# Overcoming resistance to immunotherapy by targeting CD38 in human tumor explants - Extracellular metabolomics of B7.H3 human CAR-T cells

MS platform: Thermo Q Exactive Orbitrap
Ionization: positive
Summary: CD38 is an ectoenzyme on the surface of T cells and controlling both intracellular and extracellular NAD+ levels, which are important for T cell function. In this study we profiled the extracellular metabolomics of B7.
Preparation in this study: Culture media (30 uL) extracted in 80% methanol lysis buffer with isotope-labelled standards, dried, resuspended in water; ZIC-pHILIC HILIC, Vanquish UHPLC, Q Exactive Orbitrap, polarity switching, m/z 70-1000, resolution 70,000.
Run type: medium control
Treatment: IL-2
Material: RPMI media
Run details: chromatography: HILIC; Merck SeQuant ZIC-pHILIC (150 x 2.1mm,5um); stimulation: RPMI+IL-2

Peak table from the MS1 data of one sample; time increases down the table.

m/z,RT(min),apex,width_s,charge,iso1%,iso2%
116.107,6.98,1.0e6,8,-,-,-
162.113,6.98,8.5e5,16,-,-,-
333.091,6.98,5.4e5,17,-,-,-
88.076,7.00,1.8e6,6,-,-,-
146.981,7.00,7.0e5,35,-,-,-
225.135,7.00,3.6e5,12,-,-,-
168.077,7.02,1.3e6,14,1,9,-
214.083,7.04,4.9e5,12,-,-,-
687.215,7.04,4.9e5,14,1,48,-
196.004,7.04,3.8e5,29,-,-,-
168.069,7.04,3.1e5,46,-,-,-
367.150,7.06,1.9e6,27,1,18,-
165.051,7.06,1.7e6,39,-,-,-
186.088,7.06,1.5e6,10,1,6,-
77.091,7.06,1.2e6,5,-,-,-
144.102,7.06,1.1e6,19,-,-,-
155.082,7.06,6.3e5,15,-,-,-
181.029,7.06,4.6e5,29,-,-,-
257.124,7.06,4.1e5,8,-,-,-
182.093,7.06,3.7e5,21,-,-,-
413.142,7.06,3.5e5,10,-,-,-
125.108,7.06,3.0e5,26,-,-,-
167.049,7.06,3.0e5,34,-,-,-
218.988,7.06,2.9e5,22,-,-,-
356.218,7.08,7.7e5,8,-,-,-
328.160,7.08,6.0e5,7,-,-,-
219.098,7.08,4.7e5,8,-,-,-
344.182,7.08,3.9e5,7,-,-,-
227.103,7.10,1.3e6,10,1,8,-
107.967,7.10,8.5e5,24,-,-,-
201.040,7.10,7.3e5,10,1,18,-
258.991,7.10,5.5e5,28,-,-,-
142.134,7.10,5.4e5,46,-,-,-
104.992,7.10,3.5e5,42,-,-,-
244.118,7.11,9.5e5,12,-,-,-
181.053,7.11,5.5e5,8,-,-,-
410.016,7.11,3.5e5,8,-,-,-
201.074,7.11,3.4e5,7,-,-,-
162.050,7.11,2.9e5,9,-,-,-
398.141,7.13,7.3e5,7,-,-,-
384.113,7.13,5.7e5,10,-,-,-
200.128,7.13,4.9e5,15,-,-,-
331.064,7.13,4.4e5,15,-,-,-
234.134,7.13,4.2e5,9,-,-,-
189.988,7.13,2.9e5,8,-,-,-
302.121,7.15,2.3e6,7,1,12,-
143.082,7.15,1.5e6,14,-,-,-
303.056,7.15,1.4e6,7,-,-,-
325.038,7.15,1.4e6,10,-,-,-
286.033,7.15,8.2e5,10,-,-,-
118.120,7.15,7.4e5,8,-,-,-
215.040,7.15,5.8e5,7,-,-,-
145.097,7.15,4.4e5,12,-,-,-
180.066,7.15,4.3e5,11,-,-,-
476.063,7.15,3.4e5,8,-,-,-
141.066,7.17,2.1e6,7,-,-,-
119.016,7.17,1.8e6,21,-,-,-
118.092,7.17,1.7e6,11,-,-,-
84.044,7.17,1.4e6,9,-,-,-
198.088,7.17,1.0e6,6,-,-,-
123.055,7.17,8.6e5,7,-,-,-
175.108,7.17,8.4e5,6,-,-,-
289.089,7.17,8.0e5,6,-,-,-
355.055,7.17,7.9e5,7,-,-,-
198.076,7.17,7.6e5,8,-,-,-
152.032,7.17,5.9e5,8,-,-,-
242.114,7.17,5.9e5,7,-,-,-
136.043,7.17,5.7e5,22,-,-,-
259.092,7.17,5.5e5,7,-,-,-
253.067,7.17,5.0e5,8,-,-,-
311.146,7.17,4.5e5,5,-,-,-
369.111,7.17,4.2e5,7,-,-,-
307.115,7.17,3.8e5,8,-,-,-
118.096,7.17,3.8e5,6,-,-,-
189.087,7.17,3.7e5,9,-,-,-
256.093,7.17,3.4e5,7,-,-,-
192.075,7.19,2.4e6,8,1,8,-
171.090,7.19,2.2e6,9,1,10,-
395.097,7.19,2.0e6,8,1,16,42
118.052,7.19,1.3e6,8,-,-,-
295.129,7.19,1.3e6,8,-,-,-
171.077,7.19,1.1e6,7,-,-,-
109.076,7.19,1.1e6,10,-,-,-
123.097,7.19,8.3e5,10,-,-,-
144.066,7.19,5.4e5,7,-,-,-
184.072,7.19,4.3e5,6,-,-,-
272.135,7.19,4.2e5,8,-,-,-
287.087,7.19,3.6e5,14,-,-,-
284.134,7.19,3.6e5,8,-,-,-
110.071,7.19,3.4e5,7,-,-,-
100.076,7.19,3.4e5,14,-,-,-
96.068,7.19,2.9e5,11,-,-,-
159.113,7.21,2.4e6,13,-,-,-
283.117,7.21,1.2e6,7,-,-,-
201.087,7.21,8.6e5,8,-,-,-
353.119,7.21,7.8e5,7,-,-,-
224.140,7.21,7.2e5,9,-,-,-
343.091,7.21,5.7e5,7,-,-,-
216.098,7.21,5.2e5,9,-,-,-
344.134,7.21,4.1e5,9,-,-,-
